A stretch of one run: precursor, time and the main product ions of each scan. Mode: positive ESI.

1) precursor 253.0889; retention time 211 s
59.063 ... 34
88.937 ... 2
114.952 ... 2
116.968 ... 60
134.980 ... 5
152.989 ... 3
195.037 ... 100
253.091 ... 10

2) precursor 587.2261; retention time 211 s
59.064 ... 4
113.092 ... 6
119.085 ... 6
184.999 ... 1
195.036 ... 7
217.014 ... 16
253.096 ... 8
393.297 ... 55
527.275 ... 4
529.243 ... 60
529.296 ... 9
570.395 ... 13
587.226 ... 100

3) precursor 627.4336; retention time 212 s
59.063 ... 10
195.034 ... 2
523.185 ... 2
567.384 ... 3
569.396 ... 1
595.437 ... 1
627.433 ... 100

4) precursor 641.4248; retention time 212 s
59.063 ... 2
195.036 ... 9
203.149 ... 3
219.175 ... 100
253.091 ... 3
361.227 ... 2
371.052 ... 4
382.140 ... 3
389.061 ... 7
432.091 ... 2
458.397 ... 4
565.090 ... 4
581.203 ... 3
582.391 ... 7
583.414 ... 5
606.195 ... 13
624.388 ... 5
624.417 ... 3

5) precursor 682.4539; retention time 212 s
59.062 ... 12
119.085 ... 5
133.065 ... 5
161.095 ... 2
235.158 ... 2
237.165 ... 4
243.089 ... 2
397.201 ... 2
397.237 ... 2
411.173 ... 2
411.187 ... 6
429.084 ... 3
441.181 ... 5
531.269 ... 13
545.247 ... 5
553.434 ... 2
573.161 ... 2
608.254 ... 5
609.279 ... 9
622.165 ... 6
622.193 ... 4
622.262 ... 5
637.322 ... 5
640.182 ... 6
647.331 ... 2
665.314 ... 9
665.346 ... 31
682.453 ... 100

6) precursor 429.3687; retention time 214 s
59.063 ... 100
116.967 ... 5
195.033 ... 14
237.083 ... 4
268.948 ... 3
329.008 ... 15
371.047 ... 21
371.080 ... 3
429.364 ... 60

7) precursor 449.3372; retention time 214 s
59.063 ... 72
195.034 ... 8
199.150 ... 6
215.951 ... 6
255.100 ... 6
279.234 ... 10
326.908 ... 11
373.340 ... 15
393.085 ... 12
432.166 ... 4
449.335 ... 100

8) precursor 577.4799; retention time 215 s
119.083 ... 2
121.100 ... 3
137.135 ... 2
195.041 ... 10
205.159 ... 4
237.182 ... 4
265.221 ... 2
275.147 ... 2
279.244 ... 8
329.261 ... 5
333.282 ... 3
391.359 ... 19
405.361 ... 9
435.345 ... 7
449.374 ... 4
463.366 ... 4
477.399 ... 6
517.253 ... 4
523.436 ... 6
524.463 ... 3
532.274 ... 10
541.455 ... 12
541.470 ... 8
542.451 ... 4
559.473 ... 80
559.504 ... 5
560.473 ... 5
577.478 ... 100

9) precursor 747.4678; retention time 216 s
59.062 ... 2
177.091 ... 7
184.074 ... 12
195.036 ... 3
219.178 ... 10
276.093 ... 5
438.199 ... 4
456.215 ... 5
506.197 ... 48
553.253 ... 15
553.287 ... 3
562.253 ... 39
562.276 ... 14
618.316 ... 100
674.375 ... 38
729.511 ... 3
729.529 ... 12
730.425 ... 5
730.448 ... 8
747.457 ... 49

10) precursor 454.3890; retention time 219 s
81.071 ... 8
95.081 ... 7
109.104 ... 8
135.116 ... 6
139.108 ... 15
141.089 ... 9
141.104 ... 8
149.026 ... 24
181.128 ... 4
185.112 ... 17
219.214 ... 20
221.228 ... 29
233.230 ... 15
237.152 ... 8
237.227 ... 10
259.075 ... 8
279.228 ... 35
297.234 ... 19
325.246 ... 9
383.322 ... 10
394.229 ... 7
401.336 ... 24
401.354 ... 7
413.277 ... 30
419.346 ... 100
419.382 ... 29
437.356 ... 39
437.374 ... 32

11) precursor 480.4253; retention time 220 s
85.108 ... 4
89.061 ... 7
133.085 ... 14
177.113 ... 2
189.157 ... 4
195.036 ... 5
209.034 ... 4
223.060 ... 12
223.082 ... 5
239.145 ... 15
281.041 ... 5
297.084 ... 7
371.095 ... 10
445.100 ... 11
445.367 ... 10
463.128 ... 7
463.366 ... 3
463.397 ... 100
480.422 ... 81

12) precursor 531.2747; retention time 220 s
91.055 ... 1
119.086 ... 45
133.063 ... 11
135.079 ... 1
151.073 ... 3
199.113 ... 1
231.028 ... 3
235.144 ... 2
243.101 ... 5
261.103 ... 1
263.128 ... 7
279.081 ... 1
307.123 ... 3
383.021 ... 2
397.196 ... 7
397.212 ... 3
411.175 ... 3
417.370 ... 9
424.913 ... 1
453.213 ... 1
470.941 ... 1
471.327 ... 4
497.315 ... 1
514.353 ... 3
529.551 ... 2
531.272 ... 100

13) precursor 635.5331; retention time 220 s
59.063 ... 27
97.116 ... 1
131.090 ... 4
133.083 ... 3
195.046 ... 10
237.081 ... 4
319.215 ... 3
355.223 ... 9
356.076 ... 6
373.224 ... 9
515.342 ... 5
553.282 ... 2
555.257 ... 4
573.203 ... 2
573.438 ... 4
575.217 ... 4
575.307 ... 2
575.390 ... 4
579.074 ... 2
579.254 ... 6
591.222 ... 4
618.171 ... 23
618.193 ... 10
618.344 ... 4
618.439 ... 18
635.530 ... 100

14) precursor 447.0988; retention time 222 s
59.062 ... 12
116.968 ... 14
134.978 ... 5
195.037 ... 100
195.057 ... 2
253.090 ... 54
282.964 ... 2
341.017 ... 6
342.025 ... 3
342.948 ... 5
342.963 ... 3
371.052 ... 16
389.072 ... 3
428.365 ... 7
429.091 ... 10

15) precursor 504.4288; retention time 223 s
59.063 ... 2
116.965 ... 3
164.083 ... 5
165.088 ... 3
195.036 ... 24
428.365 ... 100
446.373 ... 39
469.350 ... 3
487.280 ... 3
504.427 ... 32

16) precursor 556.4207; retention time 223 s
59.065 ... 1
89.059 ... 1
133.065 ... 7
133.084 ... 2
177.092 ... 36
223.064 ... 2
251.092 ... 1
259.063 ... 2
267.001 ... 1
355.070 ... 3
357.070 ... 6
371.098 ... 3
371.201 ... 4
371.222 ... 12
373.095 ... 5
373.114 ... 3
405.209 ... 5
431.077 ... 2
496.236 ... 2
498.297 ... 1
521.121 ... 3
521.378 ... 4
521.462 ... 2
539.140 ... 1
539.271 ... 5
539.396 ... 2
539.423 ... 3
556.424 ... 100

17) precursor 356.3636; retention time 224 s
59.063 ... 100
161.093 ... 3
253.138 ... 7
296.196 ... 3
296.303 ... 3
298.310 ... 20
339.294 ... 2
339.329 ... 7
356.363 ... 28

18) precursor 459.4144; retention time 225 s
59.063 ... 100
321.205 ... 13
325.252 ... 4
343.239 ... 5
399.271 ... 5

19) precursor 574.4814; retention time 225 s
149.130 ... 3
195.038 ... 5
277.216 ... 18
279.233 ... 21
296.269 ... 2
301.221 ... 3
359.298 ... 2
380.274 ... 2
445.338 ... 2
469.369 ... 2
473.353 ... 6
475.369 ... 2
487.376 ... 5
514.263 ... 2
521.437 ... 5
539.441 ... 15
556.448 ... 4
557.405 ... 3
557.453 ... 80
572.652 ... 2
574.480 ... 100

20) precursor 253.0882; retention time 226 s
59.064 ... 38
88.938 ... 4
114.953 ... 2
116.969 ... 76
134.979 ... 6
152.989 ... 3
195.037 ... 100
253.090 ... 9

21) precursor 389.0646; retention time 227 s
116.969 ... 31
134.978 ... 5
152.989 ... 2
195.037 ... 100
371.057 ... 18
389.062 ... 4

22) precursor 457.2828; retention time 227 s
59.065 ... 9
180.984 ... 7
232.982 ... 12
250.994 ... 9
256.969 ... 12
274.990 ... 8
289.095 ... 12
290.945 ... 9
293.003 ... 24
294.947 ... 11
314.987 ... 14
323.228 ... 98
337.244 ... 42
341.235 ... 41
345.158 ... 30
345.167 ... 10
345.186 ... 5
355.237 ... 14
396.985 ... 44
397.260 ... 20
397.289 ... 8
401.225 ... 100
415.283 ... 8
423.236 ... 3

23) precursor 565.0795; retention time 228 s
104.106 ... 5
116.970 ... 4
124.997 ... 5
184.074 ... 4
195.034 ... 22
268.949 ... 4
295.005 ... 3
311.004 ... 3
329.011 ... 17
371.056 ... 100
565.085 ... 11

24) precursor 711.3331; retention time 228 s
59.064 ... 7
75.028 ... 1
135.063 ... 12
136.065 ... 4
197.078 ... 5
526.019 ... 5
527.008 ... 3
537.014 ... 12
537.045 ... 2
538.010 ... 19
538.037 ... 10
600.031 ... 23
615.082 ... 5
616.069 ... 28
649.002 ... 3
651.366 ... 3
655.217 ... 2
676.109 ... 2
694.104 ... 3
711.328 ... 100

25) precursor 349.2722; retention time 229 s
59.062 ... 11
149.021 ... 8
161.847 ... 4
222.785 ... 6
222.888 ... 6
227.168 ... 17
263.101 ... 9
286.941 ... 4
307.977 ... 26
332.277 ... 10
349.272 ... 100

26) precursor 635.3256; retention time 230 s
147.082 ... 1
163.114 ... 6
219.174 ... 10
223.046 ... 2
237.082 ... 1
241.192 ... 4
271.201 ... 2
279.118 ... 5
297.124 ... 2
305.033 ... 2
335.174 ... 4
361.104 ... 5
417.163 ... 2
426.938 ... 3
467.130 ... 4
467.144 ... 1
467.157 ... 1
468.911 ... 1
512.848 ... 4
523.197 ... 19
532.966 ... 1
545.145 ... 3
579.260 ... 28
618.166 ... 2
618.189 ... 6
618.423 ... 2
635.321 ... 100

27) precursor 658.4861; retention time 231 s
133.067 ... 2
133.086 ... 1
177.091 ... 27
195.037 ... 1
196.049 ... 1
317.174 ... 1
459.255 ... 5
459.269 ... 2
529.196 ... 2
563.062 ... 1
598.408 ... 2
598.434 ... 10
614.264 ... 1
617.175 ... 1
617.201 ... 2
623.190 ... 4
641.353 ... 2
641.403 ... 5
656.177 ... 1
658.487 ... 100

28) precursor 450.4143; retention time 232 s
57.072 ... 3
59.063 ... 13
89.060 ... 6
114.094 ... 3
119.090 ... 3
133.086 ... 7
139.112 ... 3
147.117 ... 4
151.099 ... 15
223.064 ... 4
267.002 ... 7
281.052 ... 8
285.010 ... 6
299.057 ... 6
329.312 ... 6
341.016 ... 5
341.059 ... 30
347.315 ... 100
390.249 ... 10
397.348 ... 6
409.312 ... 4
415.141 ... 5
415.303 ... 4
415.357 ... 46
433.151 ... 68
433.281 ... 3
433.383 ... 47
450.413 ... 52

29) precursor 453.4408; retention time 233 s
59.063 ... 46
69.070 ... 2
89.062 ... 4
118.131 ... 3
134.092 ... 2
137.136 ... 2
195.043 ... 5
210.192 ... 10
214.115 ... 2
217.015 ... 40
239.149 ... 25
239.169 ... 7
240.152 ... 14
259.067 ... 47
259.156 ... 6
333.119 ... 3
335.045 ... 4
344.046 ... 14
351.156 ... 6
393.242 ... 9
393.260 ... 15
395.356 ... 6
418.375 ... 42
435.357 ... 3
435.376 ... 3
435.421 ... 7
436.375 ... 39
453.443 ... 100

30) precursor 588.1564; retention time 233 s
73.049 ... 5
135.063 ... 35
153.075 ... 3
197.078 ... 5
326.966 ... 45
344.967 ... 3
344.977 ... 4
386.998 ... 6
388.982 ... 11
403.029 ... 16
405.023 ... 2
415.033 ... 35
465.055 ... 16
477.002 ... 3
477.052 ... 100
481.079 ... 20
493.082 ... 32
527.981 ... 3
553.128 ... 8
571.135 ... 8
588.160 ... 38

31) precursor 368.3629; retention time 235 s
59.063 ... 100
59.070 ... 37
101.059 ... 18
135.080 ... 41
135.116 ... 14
149.022 ... 46
167.116 ... 30
193.190 ... 8
221.077 ... 17
296.990 ... 10
307.979 ... 51
351.215 ... 22
351.236 ... 97
351.322 ... 77

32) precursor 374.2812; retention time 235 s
59.064 ... 14
272.938 ... 44
357.295 ... 100

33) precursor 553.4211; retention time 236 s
59.064 ... 18
135.068 ... 1
217.020 ... 15
255.231 ... 1
356.072 ... 2
489.473 ... 4
493.297 ... 3
493.352 ... 7
517.482 ... 5
518.161 ... 4
553.421 ... 100

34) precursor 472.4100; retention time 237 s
59.063 ... 47
60.070 ... 1
177.163 ... 2
191.181 ... 1
195.038 ... 2
199.170 ... 1
255.233 ... 2
369.953 ... 6
390.373 ... 1
391.390 ... 6
392.297 ... 3
409.403 ... 35
411.983 ... 4
413.271 ... 2
414.262 ... 3
414.337 ... 3
419.352 ... 2
426.110 ... 2
437.349 ... 3
437.400 ... 13
455.273 ... 1
455.346 ... 7
472.413 ... 100

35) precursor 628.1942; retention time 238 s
73.049 ... 3
149.045 ... 2
207.032 ... 6
223.064 ... 31
225.043 ... 3
241.074 ... 4
266.999 ... 18
268.978 ... 2
281.051 ... 22
285.010 ... 5
297.082 ... 11
299.061 ... 4
341.018 ... 21
355.070 ... 100
359.028 ... 3
371.101 ... 99
389.111 ... 3
429.088 ... 19
445.119 ... 32
593.153 ... 10
611.167 ... 6
628.193 ... 42

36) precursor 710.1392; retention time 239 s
100.114 ... 3
135.063 ... 28
197.078 ... 13
462.999 ... 7
525.020 ... 5
537.019 ... 100
543.036 ... 3
555.033 ... 7
587.042 ... 5
599.032 ... 37
603.055 ... 3
615.067 ... 37
650.122 ... 14
675.097 ... 19
675.125 ... 5
693.097 ... 3
693.138 ... 3
710.137 ... 37

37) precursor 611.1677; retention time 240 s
73.046 ... 4
149.044 ... 3
207.030 ... 3
221.085 ... 3
223.064 ... 20
241.071 ... 3
267.001 ... 17
268.974 ... 3
281.047 ... 11
285.012 ... 4
315.896 ... 2
326.986 ... 2
339.033 ... 2
341.019 ... 14
355.071 ... 100
356.069 ... 8
371.101 ... 93
389.097 ... 4
419.230 ... 4
429.099 ... 9
442.906 ... 4
445.116 ... 18
522.980 ... 4
550.883 ... 3
577.107 ... 2
577.142 ... 3
593.160 ... 11
611.162 ... 10

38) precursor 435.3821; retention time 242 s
100.113 ... 16
183.042 ... 3
229.001 ... 26
256.960 ... 3
314.991 ... 100
374.941 ... 8
374.998 ... 46
379.110 ... 13
417.372 ... 67
418.153 ... 36
435.385 ... 80

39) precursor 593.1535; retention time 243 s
195.031 ... 7
266.997 ... 21
281.053 ... 17
355.049 ... 5
355.071 ... 100
463.037 ... 11
472.979 ... 51
532.969 ... 24
537.135 ... 24

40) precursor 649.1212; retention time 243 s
73.051 ... 2
135.062 ... 11
193.049 ... 3
312.313 ... 2
426.721 ... 2
464.008 ... 16
475.989 ... 6
537.022 ... 6
538.003 ... 6
538.021 ... 6
538.043 ... 6
554.043 ... 17
614.078 ... 11
630.978 ... 7
632.094 ... 9
649.122 ... 100

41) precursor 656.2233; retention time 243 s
104.107 ... 2
177.134 ... 4
355.071 ... 17
371.119 ... 17
638.303 ... 45
639.295 ... 48
639.310 ... 11
656.221 ... 100

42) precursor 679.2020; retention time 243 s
59.060 ... 13
69.048 ... 44
390.951 ... 6
411.763 ... 11
485.111 ... 25
510.931 ... 19
618.883 ... 14
619.179 ... 21
619.323 ... 21
619.399 ... 52
679.194 ... 70
679.211 ... 100

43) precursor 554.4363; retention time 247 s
59.063 ... 6
129.053 ... 9
147.064 ... 9
164.115 ... 5
207.034 ... 6
223.063 ... 19
267.000 ... 19
281.049 ... 4
299.060 ... 8
341.014 ... 7
355.071 ... 60
371.104 ... 65
385.294 ... 92
403.303 ... 60
403.337 ... 4
413.271 ... 13
414.279 ... 15
429.089 ... 4
443.061 ... 4
494.254 ... 12
518.458 ... 4
519.143 ... 5
519.356 ... 17
519.403 ... 4
536.475 ... 9
537.130 ... 5
537.375 ... 100
554.439 ... 15

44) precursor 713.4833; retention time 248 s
135.063 ... 6
137.060 ... 3
163.114 ... 12
219.173 ... 26
323.261 ... 2
416.145 ... 8
472.207 ... 12
528.271 ... 37
539.020 ... 8
540.013 ... 11
540.034 ... 9
584.326 ... 5
601.023 ... 4
602.039 ... 16
618.044 ... 2
618.072 ... 2
639.433 ... 2
651.338 ... 3
653.167 ... 2
653.290 ... 2
653.409 ... 4
654.456 ... 4
678.086 ... 2
678.118 ... 1
678.463 ... 1
696.458 ... 3
696.495 ... 3
713.483 ... 100

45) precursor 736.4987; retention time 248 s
59.063 ... 4
100.107 ... 1
167.032 ... 1
184.076 ... 3
279.160 ... 1
301.155 ... 2
328.072 ... 1
328.089 ... 1
344.996 ... 4
391.289 ... 1
413.267 ... 23
551.467 ... 1
616.174 ... 2
617.182 ... 10
618.160 ... 1
618.188 ... 11
675.231 ... 2
676.210 ... 2
676.241 ... 1
734.155 ... 1
736.495 ... 100

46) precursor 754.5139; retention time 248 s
59.063 ... 7
283.203 ... 1
328.256 ... 3
364.349 ... 1
391.279 ... 3
413.267 ... 10
414.275 ... 2
414.292 ... 2
429.255 ... 1
639.576 ... 3
650.271 ... 3
694.310 ... 7
696.528 ... 4
710.220 ... 2
754.507 ... 100

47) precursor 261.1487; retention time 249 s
71.949 ... 6
82.997 ... 4
98.977 ... 100
99.978 ... 14
99.985 ... 13
101.010 ... 5
116.982 ... 5
140.001 ... 33
140.963 ... 13
141.009 ... 14
158.985 ... 9
159.000 ... 14
159.030 ... 23
159.055 ... 6
159.968 ... 6
159.999 ... 40
160.034 ... 6
160.043 ... 12
177.007 ... 16
180.981 ... 13
200.986 ... 3
201.025 ... 12
201.047 ... 23
201.065 ... 7
219.055 ... 14

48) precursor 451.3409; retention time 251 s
59.063 ... 100
60.067 ... 30
149.032 ... 3
330.939 ... 4
390.971 ... 7
433.396 ... 5
451.344 ... 59

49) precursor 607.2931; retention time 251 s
184.070 ... 2
217.019 ... 53
301.140 ... 3
413.268 ... 100
607.295 ... 44

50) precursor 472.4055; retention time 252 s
59.063 ... 53
195.026 ... 1
261.151 ... 1
301.132 ... 2
301.147 ... 5
362.322 ... 2
391.964 ... 2
409.388 ... 3
409.406 ... 4
411.967 ... 4
413.266 ... 30
414.275 ... 29
419.376 ... 2
423.342 ... 2
437.101 ... 2
437.394 ... 5
437.413 ... 6
455.183 ... 2
455.362 ... 3
472.413 ... 100

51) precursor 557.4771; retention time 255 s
59.062 ... 3
89.061 ... 14
128.961 ... 13
195.037 ... 42
374.094 ... 15
419.424 ... 35
437.436 ... 100
539.463 ... 53
557.479 ... 49

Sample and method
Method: positive ion mode
Run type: pooled QC
Study: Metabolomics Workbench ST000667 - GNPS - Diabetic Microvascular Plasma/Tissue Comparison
